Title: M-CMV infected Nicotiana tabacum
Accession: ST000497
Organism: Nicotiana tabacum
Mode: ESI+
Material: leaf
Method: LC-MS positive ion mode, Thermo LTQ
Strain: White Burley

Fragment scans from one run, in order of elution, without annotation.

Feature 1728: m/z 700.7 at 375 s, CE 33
{683.5, 1.00}  {429.4, 0.13}  {682.7, 0.11}  {357.3, 0.05}  {681.5, 0.05}  {430.5, 0.03}

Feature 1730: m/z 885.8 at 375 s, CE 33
{607.4, 1.00}  {547.5, 0.53}  {608.5, 0.30}  {857.8, 0.16}  {548.5, 0.15}  {606.8, 0.11}  {858.8, 0.09}  {579.5, 0.04}  {575.4, 0.03}  {605.5, 0.03}

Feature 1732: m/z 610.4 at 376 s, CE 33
{313.4, 1.00}  {575.7, 0.73}  {337.3, 0.57}  {593.7, 0.14}  {355.3, 0.10}  {593.0, 0.08}  {263.3, 0.06}  {591.6, 0.04}  {331.4, 0.03}  {245.4, 0.02}

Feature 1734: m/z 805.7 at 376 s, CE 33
{521.6, 1.00}  {525.6, 0.37}  {522.6, 0.20}  {526.6, 0.10}  {519.6, 0.03}

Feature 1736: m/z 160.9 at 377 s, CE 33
{128.9, 1.00}  {143.0, 0.06}  {144.0, 0.03}  {128.0, 0.03}

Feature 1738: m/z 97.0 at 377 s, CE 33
{95.9, 1.00}  {96.9, 0.67}

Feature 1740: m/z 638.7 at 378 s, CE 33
{620.9, 1.00}  {341.5, 0.51}  {603.7, 0.43}  {337.3, 0.30}  {621.8, 0.27}  {602.7, 0.24}  {620.3, 0.13}  {340.6, 0.09}  {263.3, 0.04}  {280.4, 0.03}

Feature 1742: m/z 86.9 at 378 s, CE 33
{86.9, 1.00}  {85.9, 0.04}

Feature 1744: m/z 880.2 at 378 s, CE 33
{861.3, 1.00}  {601.6, 0.72}  {833.3, 0.47}  {602.6, 0.40}  {619.7, 0.39}  {849.6, 0.32}  {287.1, 0.30}  {840.2, 0.30}  {862.8, 0.28}  {846.9, 0.25}

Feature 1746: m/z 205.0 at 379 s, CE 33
{187.1, 1.00}  {186.1, 0.75}  {170.0, 0.34}  {169.0, 0.11}  {188.0, 0.06}  {149.0, 0.06}  {173.0, 0.03}

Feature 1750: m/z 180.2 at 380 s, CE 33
{163.0, 1.00}  {134.0, 0.56}  {132.9, 0.47}  {135.0, 0.14}  {148.0, 0.11}  {132.1, 0.08}  {161.1, 0.06}  {165.7, 0.04}  {151.1, 0.04}  {147.1, 0.03}

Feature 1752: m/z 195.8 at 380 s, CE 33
{163.8, 1.00}  {163.1, 0.19}  {181.9, 0.05}  {177.1, 0.03}  {178.0, 0.03}

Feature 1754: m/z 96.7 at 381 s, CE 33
{97.0, 1.00}  {95.9, 0.75}

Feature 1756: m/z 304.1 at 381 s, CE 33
{286.8, 1.00}  {199.0, 0.19}  {270.8, 0.03}  {271.9, 0.03}  {285.4, 0.03}

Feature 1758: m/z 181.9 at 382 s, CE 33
{149.9, 1.00}  {134.1, 0.42}  {167.8, 0.27}  {133.1, 0.21}  {135.0, 0.17}  {148.9, 0.11}  {163.0, 0.07}  {164.0, 0.06}  {136.0, 0.03}

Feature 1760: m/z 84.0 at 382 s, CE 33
{83.8, 1.00}  {68.0, 0.01}

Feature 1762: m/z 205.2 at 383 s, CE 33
{187.1, 1.00}  {186.1, 0.50}  {169.9, 0.29}  {168.9, 0.09}  {149.1, 0.07}  {188.1, 0.06}  {174.0, 0.02}  {159.0, 0.02}

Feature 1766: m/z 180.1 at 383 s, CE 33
{163.0, 1.00}  {132.9, 0.48}  {134.0, 0.45}  {132.1, 0.13}  {135.1, 0.12}  {148.0, 0.11}  {161.1, 0.07}  {151.2, 0.04}  {165.8, 0.03}  {147.0, 0.02}

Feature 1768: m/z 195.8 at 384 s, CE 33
{163.8, 1.00}  {181.8, 0.04}

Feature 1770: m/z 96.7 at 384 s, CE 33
{96.9, 1.00}  {68.9, 0.01}

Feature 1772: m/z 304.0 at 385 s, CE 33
{286.8, 1.00}  {199.2, 0.20}  {271.9, 0.03}  {270.9, 0.03}  {285.3, 0.03}

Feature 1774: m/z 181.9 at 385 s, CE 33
{134.0, 1.00}  {149.8, 0.93}  {133.1, 0.51}  {135.1, 0.40}  {167.8, 0.21}  {163.1, 0.14}  {148.8, 0.14}  {164.1, 0.13}  {136.1, 0.07}  {165.0, 0.04}

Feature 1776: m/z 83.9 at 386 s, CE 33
{83.9, 1.00}

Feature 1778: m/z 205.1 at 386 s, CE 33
{187.1, 1.00}  {186.0, 0.51}  {170.1, 0.23}  {169.2, 0.11}  {149.0, 0.07}  {188.1, 0.06}  {158.9, 0.04}  {185.4, 0.02}

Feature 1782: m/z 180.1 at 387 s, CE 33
{163.1, 1.00}  {133.0, 0.56}  {134.0, 0.56}  {134.9, 0.25}  {162.2, 0.14}  {131.9, 0.11}  {150.9, 0.06}  {161.0, 0.06}  {148.0, 0.06}  {152.2, 0.03}

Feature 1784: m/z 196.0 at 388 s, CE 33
{163.8, 1.00}  {181.8, 0.04}  {178.1, 0.02}

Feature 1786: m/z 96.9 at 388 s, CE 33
{96.9, 1.00}  {95.9, 0.57}

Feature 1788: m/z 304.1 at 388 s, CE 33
{286.8, 1.00}  {199.0, 0.18}  {285.6, 0.04}

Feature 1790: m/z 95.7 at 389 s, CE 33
{95.9, 1.00}  {94.9, 1.00}

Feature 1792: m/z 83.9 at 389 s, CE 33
{83.8, 1.00}

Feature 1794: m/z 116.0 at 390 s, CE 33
{83.9, 1.00}  {115.9, 0.89}  {96.8, 0.12}  {86.9, 0.04}  {82.9, 0.04}  {97.9, 0.02}  {88.0, 0.02}

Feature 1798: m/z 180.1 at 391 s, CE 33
{163.0, 1.00}  {134.0, 0.77}  {133.0, 0.71}  {135.1, 0.18}  {132.1, 0.15}  {162.0, 0.13}  {160.9, 0.07}  {148.0, 0.05}  {151.0, 0.05}  {146.9, 0.03}

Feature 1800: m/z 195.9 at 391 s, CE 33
{163.9, 1.00}  {181.6, 0.06}

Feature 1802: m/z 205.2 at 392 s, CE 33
{187.0, 1.00}  {186.1, 0.51}  {170.1, 0.26}  {149.0, 0.16}  {168.9, 0.08}  {188.1, 0.06}  {158.8, 0.05}  {174.0, 0.04}

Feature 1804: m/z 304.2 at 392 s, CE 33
{286.9, 1.00}  {199.1, 0.19}  {286.0, 0.11}

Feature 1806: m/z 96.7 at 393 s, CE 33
{96.9, 1.00}  {69.0, 0.01}  {78.9, 0.01}

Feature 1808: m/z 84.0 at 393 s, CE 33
{83.8, 1.00}  {82.8, 0.01}

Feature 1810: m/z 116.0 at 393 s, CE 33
{83.9, 1.00}  {115.9, 0.83}  {96.8, 0.13}  {86.9, 0.04}  {83.0, 0.03}  {87.9, 0.03}

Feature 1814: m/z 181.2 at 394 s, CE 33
{134.0, 1.00}  {133.0, 0.61}  {135.0, 0.34}  {163.0, 0.28}  {149.0, 0.11}  {162.0, 0.07}  {164.0, 0.07}  {132.0, 0.05}  {136.1, 0.03}  {161.0, 0.02}

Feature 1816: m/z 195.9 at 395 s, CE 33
{163.9, 1.00}  {163.1, 0.05}  {181.9, 0.04}

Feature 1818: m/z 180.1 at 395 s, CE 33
{163.0, 1.00}  {133.0, 0.66}  {134.0, 0.66}  {135.0, 0.16}  {162.1, 0.14}  {131.9, 0.11}  {161.0, 0.07}  {147.9, 0.04}  {147.0, 0.04}  {151.0, 0.03}

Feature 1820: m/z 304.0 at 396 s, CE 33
{286.9, 1.00}  {199.1, 0.22}  {285.5, 0.04}

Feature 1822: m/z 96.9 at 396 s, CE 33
{96.9, 1.00}  {96.0, 0.35}

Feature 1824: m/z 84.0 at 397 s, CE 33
{83.9, 1.00}

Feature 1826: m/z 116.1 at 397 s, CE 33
{83.8, 1.00}  {115.9, 0.75}  {96.8, 0.14}  {83.1, 0.06}  {86.8, 0.04}  {87.9, 0.03}  {98.0, 0.03}

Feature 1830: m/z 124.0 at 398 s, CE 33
{106.9, 1.00}  {123.9, 0.50}  {67.8, 0.06}  {106.0, 0.04}  {94.9, 0.03}

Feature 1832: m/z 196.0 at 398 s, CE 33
{163.8, 1.00}  {163.2, 0.06}  {182.0, 0.04}

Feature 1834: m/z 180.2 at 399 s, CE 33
{134.0, 1.00}  {163.0, 0.86}  {133.0, 0.86}  {135.1, 0.22}  {162.0, 0.11}  {132.1, 0.11}  {160.9, 0.08}  {151.0, 0.03}  {180.2, 0.03}  {146.8, 0.03}

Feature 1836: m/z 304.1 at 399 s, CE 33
{286.9, 1.00}  {199.1, 0.21}  {286.1, 0.16}  {111.0, 0.02}

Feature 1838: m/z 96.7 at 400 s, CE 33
{97.0, 1.00}  {95.9, 0.40}

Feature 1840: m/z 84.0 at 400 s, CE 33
{83.8, 1.00}  {82.9, 0.02}

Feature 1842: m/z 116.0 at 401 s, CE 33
{83.9, 1.00}  {116.0, 0.81}  {97.0, 0.14}  {86.9, 0.04}  {82.9, 0.03}  {97.9, 0.03}  {88.1, 0.02}

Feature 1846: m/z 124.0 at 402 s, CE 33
{106.9, 1.00}  {124.0, 0.48}  {67.8, 0.07}  {106.0, 0.05}  {94.8, 0.04}

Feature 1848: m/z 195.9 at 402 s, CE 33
{163.9, 1.00}  {181.8, 0.04}

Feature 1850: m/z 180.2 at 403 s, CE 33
{134.0, 1.00}  {163.1, 0.88}  {132.9, 0.82}  {162.5, 0.30}  {135.1, 0.22}  {132.0, 0.10}  {161.1, 0.08}  {151.1, 0.05}  {146.8, 0.05}  {148.1, 0.03}

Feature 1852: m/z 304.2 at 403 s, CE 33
{286.9, 1.00}  {199.1, 0.18}  {286.2, 0.13}

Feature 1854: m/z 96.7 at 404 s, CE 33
{96.8, 1.00}  {68.0, 0.01}  {68.9, 0.01}

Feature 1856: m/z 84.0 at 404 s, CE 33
{83.9, 1.00}  {83.0, 0.02}

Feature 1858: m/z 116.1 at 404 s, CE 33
{83.9, 1.00}  {116.1, 0.78}  {96.9, 0.13}  {86.9, 0.04}  {97.9, 0.03}  {88.0, 0.02}  {98.9, 0.02}

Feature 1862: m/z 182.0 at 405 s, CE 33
{134.0, 1.00}  {133.0, 0.50}  {134.9, 0.39}  {163.9, 0.11}  {163.0, 0.07}  {149.0, 0.07}  {136.0, 0.05}  {150.0, 0.05}  {162.0, 0.04}  {164.9, 0.04}

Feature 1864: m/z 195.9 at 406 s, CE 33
{163.8, 1.00}  {162.9, 0.07}  {181.9, 0.03}  {177.1, 0.03}  {178.1, 0.02}

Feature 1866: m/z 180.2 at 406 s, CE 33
{163.0, 1.00}  {134.0, 0.89}  {133.1, 0.81}  {135.1, 0.23}  {161.9, 0.12}  {132.1, 0.12}  {161.0, 0.10}  {151.1, 0.06}  {146.9, 0.05}  {123.1, 0.03}

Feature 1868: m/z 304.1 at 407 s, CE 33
{286.8, 1.00}  {199.0, 0.19}  {285.4, 0.03}

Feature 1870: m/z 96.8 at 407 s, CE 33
{96.9, 1.00}  {79.0, 0.01}  {68.9, 0.01}

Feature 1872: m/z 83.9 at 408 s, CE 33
{83.9, 1.00}  {83.1, 0.03}

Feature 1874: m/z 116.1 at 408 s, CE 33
{83.8, 1.00}  {116.0, 0.74}  {96.9, 0.20}  {86.8, 0.05}  {97.9, 0.04}  {87.8, 0.03}  {99.0, 0.02}  {72.8, 0.02}

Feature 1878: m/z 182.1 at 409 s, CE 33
{134.0, 1.00}  {133.0, 0.49}  {135.0, 0.40}  {163.9, 0.14}  {163.0, 0.07}  {136.0, 0.06}  {164.9, 0.05}  {148.8, 0.04}  {149.9, 0.03}  {161.8, 0.03}

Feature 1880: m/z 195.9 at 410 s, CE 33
{164.0, 1.00}  {163.0, 0.12}  {178.0, 0.04}  {181.8, 0.04}  {177.0, 0.04}  {179.1, 0.03}

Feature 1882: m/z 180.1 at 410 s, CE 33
{163.0, 1.00}  {133.1, 0.69}  {134.0, 0.67}  {135.1, 0.16}  {162.1, 0.14}  {132.0, 0.11}  {161.0, 0.09}  {146.8, 0.06}  {150.9, 0.05}  {123.1, 0.04}

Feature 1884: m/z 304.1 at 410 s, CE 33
{286.9, 1.00}  {199.1, 0.22}  {286.2, 0.11}  {285.3, 0.03}

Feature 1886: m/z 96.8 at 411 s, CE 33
{96.9, 1.00}  {78.8, 0.03}

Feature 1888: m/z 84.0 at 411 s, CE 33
{83.9, 1.00}  {83.2, 0.06}

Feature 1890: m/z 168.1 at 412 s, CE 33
{149.9, 1.00}  {151.1, 0.55}  {120.9, 0.47}  {149.0, 0.40}  {122.0, 0.34}  {140.0, 0.21}  {134.8, 0.20}  {139.0, 0.12}  {168.0, 0.05}  {123.0, 0.05}

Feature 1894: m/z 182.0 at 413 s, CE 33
{134.0, 1.00}  {132.9, 0.49}  {135.0, 0.41}  {164.0, 0.14}  {163.1, 0.06}  {149.0, 0.05}  {136.0, 0.05}  {162.1, 0.04}  {164.9, 0.04}

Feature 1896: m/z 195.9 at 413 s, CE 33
{163.8, 1.00}  {162.9, 0.22}  {177.1, 0.10}  {178.0, 0.09}  {179.0, 0.06}  {181.9, 0.05}

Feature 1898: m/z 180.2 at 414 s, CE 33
{133.9, 1.00}  {163.1, 0.99}  {132.9, 0.89}  {135.1, 0.24}  {162.1, 0.19}  {160.9, 0.11}  {132.0, 0.10}  {151.1, 0.06}  {146.9, 0.05}  {152.0, 0.04}

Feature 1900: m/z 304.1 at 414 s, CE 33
{286.8, 1.00}  {199.1, 0.19}

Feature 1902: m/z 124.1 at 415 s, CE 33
{106.9, 1.00}  {123.9, 0.52}  {67.7, 0.06}  {95.0, 0.03}  {79.0, 0.02}

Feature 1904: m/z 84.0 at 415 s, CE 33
{83.9, 1.00}

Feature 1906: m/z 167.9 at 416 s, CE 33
{150.0, 1.00}  {120.9, 0.69}  {149.2, 0.60}  {151.1, 0.47}  {121.9, 0.34}  {140.1, 0.26}  {139.0, 0.21}  {134.9, 0.12}  {123.0, 0.06}  {83.8, 0.06}

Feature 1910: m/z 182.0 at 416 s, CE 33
{134.1, 1.00}  {133.1, 0.50}  {135.0, 0.38}  {163.9, 0.12}  {136.1, 0.06}  {162.9, 0.05}  {162.0, 0.04}  {165.0, 0.03}  {148.9, 0.02}

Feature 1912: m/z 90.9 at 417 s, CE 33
{90.8, 1.00}  {72.9, 0.09}  {61.8, 0.02}  {61.0, 0.01}

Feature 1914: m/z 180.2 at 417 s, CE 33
{133.9, 1.00}  {133.0, 0.72}  {163.0, 0.67}  {135.1, 0.23}  {162.2, 0.19}  {161.0, 0.09}  {132.0, 0.07}  {151.0, 0.04}  {180.1, 0.03}  {123.0, 0.03}

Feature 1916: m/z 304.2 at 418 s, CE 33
{286.8, 1.00}  {199.0, 0.16}  {286.0, 0.14}

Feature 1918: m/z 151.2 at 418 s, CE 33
{123.0, 1.00}  {131.8, 0.66}  {132.9, 0.41}  {151.0, 0.35}  {122.0, 0.17}  {124.1, 0.16}  {106.8, 0.08}  {89.0, 0.05}  {108.9, 0.05}  {133.9, 0.05}

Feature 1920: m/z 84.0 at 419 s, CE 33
{83.9, 1.00}

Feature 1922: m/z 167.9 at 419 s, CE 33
{149.9, 1.00}  {121.0, 0.75}  {151.0, 0.56}  {148.9, 0.46}  {122.0, 0.30}  {138.9, 0.20}  {139.9, 0.19}  {123.0, 0.08}  {134.7, 0.06}  {131.9, 0.05}

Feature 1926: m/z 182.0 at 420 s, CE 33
{134.1, 1.00}  {133.1, 0.49}  {135.0, 0.43}  {163.9, 0.17}  {163.1, 0.06}  {136.1, 0.06}  {165.0, 0.04}  {162.1, 0.03}

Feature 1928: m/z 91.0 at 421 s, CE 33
{90.9, 1.00}  {73.0, 0.10}  {60.9, 0.01}  {61.9, 0.01}

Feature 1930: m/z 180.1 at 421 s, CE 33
{163.1, 1.00}  {134.0, 0.75}  {132.9, 0.68}  {135.0, 0.20}  {162.0, 0.16}  {161.0, 0.13}  {131.9, 0.11}  {151.0, 0.06}  {180.0, 0.04}  {152.1, 0.04}

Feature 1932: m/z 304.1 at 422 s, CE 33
{287.1, 1.00}  {286.5, 0.43}  {199.2, 0.27}  {285.3, 0.05}  {111.1, 0.03}

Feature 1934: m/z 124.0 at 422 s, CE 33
{106.9, 1.00}  {124.0, 0.48}  {67.9, 0.06}  {105.9, 0.05}  {78.9, 0.03}  {94.9, 0.03}

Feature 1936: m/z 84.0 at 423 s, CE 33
{83.8, 1.00}  {74.0, 0.01}

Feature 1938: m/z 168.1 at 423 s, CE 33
{149.9, 1.00}  {151.2, 0.53}  {120.9, 0.43}  {149.1, 0.35}  {122.0, 0.28}  {140.0, 0.17}  {139.0, 0.10}  {123.0, 0.05}  {129.9, 0.03}  {130.9, 0.03}

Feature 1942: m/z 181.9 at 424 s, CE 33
{134.1, 1.00}  {133.0, 0.45}  {135.1, 0.38}  {163.9, 0.15}  {163.0, 0.06}  {136.1, 0.05}  {162.0, 0.04}  {165.0, 0.03}

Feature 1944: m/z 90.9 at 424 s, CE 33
{90.8, 1.00}  {73.0, 0.08}  {60.9, 0.01}  {61.9, 0.01}  {72.0, 0.01}

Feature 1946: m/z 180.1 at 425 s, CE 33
{163.1, 1.00}  {134.0, 0.70}  {133.0, 0.65}  {135.1, 0.21}  {162.0, 0.15}  {161.0, 0.11}  {132.0, 0.10}  {151.1, 0.05}  {123.1, 0.04}  {151.9, 0.03}

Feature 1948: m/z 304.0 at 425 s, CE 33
{287.0, 1.00}  {286.3, 0.24}  {199.0, 0.24}  {111.0, 0.02}

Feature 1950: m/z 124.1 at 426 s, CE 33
{107.0, 1.00}  {123.9, 0.60}  {68.0, 0.05}  {106.0, 0.05}  {95.0, 0.03}  {79.0, 0.03}

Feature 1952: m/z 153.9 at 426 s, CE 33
{135.6, 1.00}  {136.9, 0.04}  {125.1, 0.03}  {106.8, 0.03}  {153.9, 0.03}  {108.9, 0.03}  {94.9, 0.03}

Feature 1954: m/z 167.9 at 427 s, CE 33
{149.9, 1.00}  {120.9, 0.77}  {151.1, 0.66}  {149.0, 0.48}  {122.0, 0.38}  {140.0, 0.25}  {139.0, 0.20}  {123.0, 0.07}  {83.8, 0.05}  {129.8, 0.05}

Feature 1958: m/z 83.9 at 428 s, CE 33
{83.8, 1.00}  {64.9, 0.01}  {54.9, 0.01}

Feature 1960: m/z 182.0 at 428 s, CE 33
{134.1, 1.00}  {133.1, 0.46}  {135.0, 0.41}  {163.9, 0.20}  {136.0, 0.06}  {163.0, 0.06}  {165.1, 0.04}  {162.0, 0.03}  {160.9, 0.02}

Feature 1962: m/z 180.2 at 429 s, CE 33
{134.0, 1.00}  {133.0, 0.85}  {162.9, 0.83}  {134.9, 0.24}  {161.9, 0.15}  {131.9, 0.08}  {161.0, 0.07}  {150.9, 0.04}  {152.1, 0.03}  {180.1, 0.03}

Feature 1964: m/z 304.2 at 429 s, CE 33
{286.8, 1.00}  {199.1, 0.16}  {286.2, 0.05}  {285.6, 0.04}

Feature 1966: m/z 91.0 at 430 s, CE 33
{90.9, 1.00}  {72.8, 0.14}  {62.0, 0.01}

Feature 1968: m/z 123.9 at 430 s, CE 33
{106.8, 1.00}  {124.0, 0.52}  {67.8, 0.06}  {106.0, 0.05}  {94.9, 0.03}  {78.9, 0.03}

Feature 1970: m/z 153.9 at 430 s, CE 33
{135.9, 1.00}  {135.2, 0.22}  {107.0, 0.05}  {125.1, 0.05}  {137.0, 0.04}  {109.0, 0.04}  {153.9, 0.04}  {126.0, 0.03}  {95.1, 0.02}

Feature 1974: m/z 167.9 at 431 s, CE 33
{150.0, 1.00}  {120.9, 0.77}  {151.0, 0.67}  {149.2, 0.65}  {122.0, 0.44}  {140.0, 0.31}  {138.8, 0.20}  {123.1, 0.08}  {167.7, 0.06}  {131.9, 0.06}

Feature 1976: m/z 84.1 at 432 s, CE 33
{83.8, 1.00}  {82.9, 0.04}

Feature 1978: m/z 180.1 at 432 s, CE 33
{163.0, 1.00}  {134.0, 0.78}  {133.0, 0.68}  {135.1, 0.21}  {162.1, 0.19}  {160.8, 0.13}  {132.0, 0.12}  {151.0, 0.07}  {122.9, 0.04}  {152.2, 0.03}

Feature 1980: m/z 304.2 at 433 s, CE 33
{287.0, 1.00}  {286.3, 0.27}  {199.2, 0.19}  {111.1, 0.02}

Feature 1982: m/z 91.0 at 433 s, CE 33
{90.8, 1.00}  {73.0, 0.13}  {60.9, 0.01}

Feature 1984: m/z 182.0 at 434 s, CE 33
{134.0, 1.00}  {133.0, 0.49}  {135.0, 0.41}  {163.8, 0.26}  {163.0, 0.08}  {136.0, 0.07}  {165.0, 0.04}  {162.0, 0.03}  {160.8, 0.03}

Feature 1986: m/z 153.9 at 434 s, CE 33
{135.9, 1.00}  {135.2, 0.26}  {124.8, 0.05}  {106.9, 0.04}  {153.9, 0.04}  {109.0, 0.04}  {136.9, 0.03}  {125.8, 0.03}

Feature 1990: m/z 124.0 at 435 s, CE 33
{106.9, 1.00}  {124.0, 0.54}  {67.8, 0.06}  {105.8, 0.05}  {94.9, 0.03}  {79.0, 0.02}

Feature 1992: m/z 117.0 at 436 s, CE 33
{84.0, 1.00}  {117.0, 0.44}  {99.0, 0.24}  {60.8, 0.14}  {97.9, 0.12}  {84.9, 0.10}  {99.9, 0.09}  {87.9, 0.07}  {89.0, 0.04}  {73.9, 0.03}

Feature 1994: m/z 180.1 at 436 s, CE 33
{163.0, 1.00}  {134.1, 0.98}  {133.0, 0.70}  {135.0, 0.25}  {161.9, 0.13}  {160.9, 0.09}  {132.0, 0.07}  {151.0, 0.04}  {122.9, 0.04}  {180.0, 0.02}
